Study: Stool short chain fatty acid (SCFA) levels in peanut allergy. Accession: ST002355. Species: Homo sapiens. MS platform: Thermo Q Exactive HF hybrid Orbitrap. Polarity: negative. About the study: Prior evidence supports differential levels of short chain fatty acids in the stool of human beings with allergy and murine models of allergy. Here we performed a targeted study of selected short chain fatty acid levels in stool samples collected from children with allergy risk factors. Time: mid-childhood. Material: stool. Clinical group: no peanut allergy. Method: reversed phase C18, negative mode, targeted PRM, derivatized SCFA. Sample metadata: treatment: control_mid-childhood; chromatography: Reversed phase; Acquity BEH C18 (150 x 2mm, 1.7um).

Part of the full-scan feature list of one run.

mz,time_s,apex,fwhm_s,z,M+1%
171.8310,269,8.3e3,2,-,-
333.9293,269,7.2e3,6,-,-
320.8861,269,7.0e3,7,-,-
191.9299,269,6.1e3,8,-,-
185.0060,269,5.4e3,5,-,-
177.9401,269,5.1e3,2,-,-
234.0518,269,4.8e3,3,-,-
216.0126,269,1.2e4,5,-,-
207.9838,269,1.0e4,3,-,-
181.0154,269,5.6e3,3,-,-
322.9136,269,5.2e3,2,-,-
363.8758,269,4.9e3,4,-,-
159.9642,269,7.5e3,7,-,-
181.9311,269,4.9e3,1,-,-
379.8205,269,4.8e3,3,-,-
244.9600,270,6.7e3,9,-,-
171.1017,270,6.6e3,2,-,-
440.8898,270,5.3e3,3,-,-
320.8907,270,5.0e3,2,-,-
187.0968,270,8.5e3,37,-,-
174.0011,270,5.9e3,4,-,-
179.9018,270,5.7e3,3,-,-
369.8436,270,6.1e3,4,-,-
169.0497,270,6.7e3,9,-,-
210.9830,271,6.4e3,27,-,-
222.9832,271,6.2e3,15,-,-
294.9854,271,6.1e3,10,-,-
237.8876,271,5.4e3,3,-,-
156.9866,271,7.8e3,8,-,-
273.8844,271,5.4e3,2,-,-
177.8439,271,5.4e3,3,-,-
157.8711,271,8.6e3,2,-,-
247.8499,271,5.4e3,3,-,-
230.8995,271,5.0e3,4,-,-
320.0998,271,1.4e4,7,-,-
278.9213,271,6.9e3,14,-,-
295.9051,271,5.7e3,6,-,-
489.8707,271,5.0e3,2,-,-
267.0461,271,4.9e3,4,-,-
191.9307,272,8.2e3,6,-,-
236.7585,272,5.9e3,2,-,-
204.9017,272,4.8e3,2,-,-
373.9050,272,4.5e3,2,-,-
176.9512,272,9.3e3,32,-,-
195.9064,272,6.1e3,4,-,-
414.7892,272,5.8e3,3,-,-
405.8761,272,5.7e3,12,-,-
200.8801,272,5.6e3,3,-,-
187.8935,272,4.6e3,5,-,-
218.9698,272,6.1e3,8,-,-
154.8974,272,5.6e3,12,-,-
266.0894,272,2.1e4,4,-,-
216.9367,273,1.0e4,23,-,-
181.0440,273,5.5e3,10,-,-
259.9096,273,5.5e3,7,-,-
265.0305,273,1.3e4,57,-,-
198.1128,273,6.0e3,4,-,-
383.0444,273,5.8e3,2,-,-
320.8907,273,5.7e3,3,-,-
215.9260,273,5.5e3,8,-,-
279.0734,273,1.1e4,4,-,-
157.8713,273,1.0e4,4,-,-
285.9266,273,9.0e3,2,-,-
180.9298,273,7.0e3,13,-,-
311.8334,273,6.7e3,5,-,-
269.9259,273,6.2e3,2,-,-
239.8868,273,5.9e3,5,-,-
216.9089,273,5.9e3,4,-,-
326.0993,273,5.7e3,2,-,-
359.8619,273,5.3e3,2,-,-
187.9337,273,4.9e3,5,-,-
255.9507,273,4.8e3,3,-,-
208.9731,273,4.7e3,4,-,-
393.0664,274,9.0e3,3,-,-
157.8620,274,5.5e3,5,-,-
303.9498,274,4.4e3,3,-,-
317.9448,274,6.0e3,6,-,-
258.0382,274,5.0e3,5,-,-
179.9019,274,4.6e3,4,-,-
196.9461,274,1.6e4,2,-,-
211.9076,274,6.6e3,3,-,-
389.8913,274,6.5e3,39,-,-
160.9144,274,6.3e3,4,-,-
226.0693,274,5.0e3,2,-,-
204.9017,274,4.5e3,2,-,-
382.8383,274,6.1e3,10,-,-
259.0136,274,4.8e3,5,-,-
171.8310,275,8.4e3,4,-,-
248.9091,275,6.6e3,13,-,-
226.8973,275,5.2e3,4,-,-
402.8547,275,4.9e3,4,-,-
369.8436,275,4.3e3,2,-,-
438.2292,275,2.2e4,3,1,27
235.8608,275,1.7e4,5,-,-
303.9374,275,6.6e3,5,-,-
343.8934,275,6.5e3,2,-,-
353.8569,276,1.3e4,7,-,-
210.9494,276,5.9e3,6,-,-
186.1128,276,5.4e3,3,-,-
268.0574,276,4.9e3,3,-,-
400.9092,276,8.7e3,17,-,-
180.9224,276,6.3e3,5,-,-
223.9176,276,6.1e3,16,-,-
354.8352,276,5.3e3,2,-,-
391.8879,276,4.7e3,2,-,-
179.0341,276,4.2e3,4,-,-
293.0610,276,1.9e4,3,-,-
403.1370,276,1.0e4,3,-,-
171.8308,276,6.7e3,2,-,-
322.9136,276,5.6e3,8,-,-
272.9217,276,5.1e3,4,-,-
212.0973,276,4.9e3,3,-,-
237.8876,276,4.7e3,3,-,-
238.8698,277,4.0e3,2,-,-
464.8783,277,6.4e3,9,-,-
198.1129,277,6.1e3,6,-,-
159.9643,277,5.7e3,3,-,-
285.9266,277,5.6e3,3,-,-
335.8355,277,5.0e3,2,-,-
219.9228,277,9.5e3,3,-,-
360.0562,277,5.9e3,3,-,-
289.8901,277,5.7e3,2,-,-
211.0970,277,5.2e3,5,-,-
372.9029,277,8.4e3,4,-,-
155.9304,277,6.6e3,35,-,-
191.9307,277,5.9e3,3,-,-
184.0241,277,5.8e3,12,-,-
172.9816,277,5.0e3,4,-,-
222.8988,277,4.2e3,3,-,-
255.9181,278,6.5e3,3,-,-
324.9424,278,4.6e3,4,-,-
227.9123,278,4.1e3,4,-,-
322.0792,278,4.8e3,1,-,-
216.0126,278,9.1e3,2,-,-
162.8381,278,6.7e3,9,-,-
240.8704,278,5.9e3,8,-,-
239.8963,278,4.9e3,3,-,-
168.8353,278,4.9e3,3,-,-
216.9280,278,4.3e3,4,-,-
227.9814,278,1.3e4,34,-,-
213.9633,278,6.9e3,4,-,-
292.9867,278,6.7e3,46,-,-
213.0221,278,5.6e3,2,-,-
354.8579,278,5.1e3,11,-,-
181.8967,278,4.6e3,2,-,-
196.9462,279,1.5e4,2,-,-
171.8311,279,9.9e3,4,-,-
171.0191,279,7.9e3,5,-,-
373.1153,279,5.5e3,3,-,-
182.9207,279,5.3e3,14,-,-
199.0969,279,4.9e3,6,-,-
194.9879,279,4.8e3,5,-,-
162.9815,279,4.1e3,2,-,-
181.0153,279,5.3e3,7,-,-
157.8620,279,5.2e3,4,-,-
156.9866,279,5.0e3,4,-,-
258.0382,279,4.6e3,3,-,-
414.7893,279,6.4e3,3,-,-
177.1284,279,6.0e3,2,-,-
204.8922,279,5.4e3,3,-,-
187.9337,279,4.5e3,2,-,-
307.8958,279,4.3e3,3,-,-
191.9298,280,5.5e3,3,-,-
159.8684,280,3.8e3,2,-,-
369.8436,280,5.1e3,3,-,-
187.8935,280,4.9e3,4,-,-
294.9853,280,6.2e3,6,-,-
303.9374,280,5.7e3,4,-,-
320.8908,280,5.3e3,3,-,-
327.8593,280,4.8e3,3,-,-
326.0629,280,9.1e3,4,-,-
190.9039,280,7.3e3,20,-,-
320.8709,280,6.3e3,2,-,-
311.8334,280,5.9e3,6,-,-
157.8715,281,1.1e4,7,-,-
369.9217,281,4.9e3,3,-,-
342.0941,281,2.4e4,4,-,-
191.9306,281,6.4e3,4,-,-
151.0390,281,6.1e3,63,-,-
209.0755,281,5.7e3,2,-,-
161.0446,281,5.8e3,2,-,-
334.8805,281,5.6e3,6,-,-
277.9365,281,4.4e3,4,-,-
207.9754,281,4.0e3,5,-,-
359.8620,281,4.0e3,2,-,-
353.8566,281,7.7e3,4,-,-
171.8311,281,7.2e3,8,-,-
344.8217,281,6.4e3,4,-,-
468.8966,281,5.1e3,3,-,-
299.8275,281,4.8e3,5,-,-
162.8381,281,4.4e3,2,-,-
196.9461,282,1.6e4,2,-,-
286.9697,282,6.0e3,12,-,-
320.8862,282,5.2e3,4,-,-
333.9294,282,4.6e3,6,-,-
179.9019,282,4.3e3,2,-,-
358.0892,282,4.2e3,2,-,-
273.8845,282,4.0e3,3,-,-
241.9133,282,5.7e3,6,-,-
367.9064,282,5.5e3,29,-,-
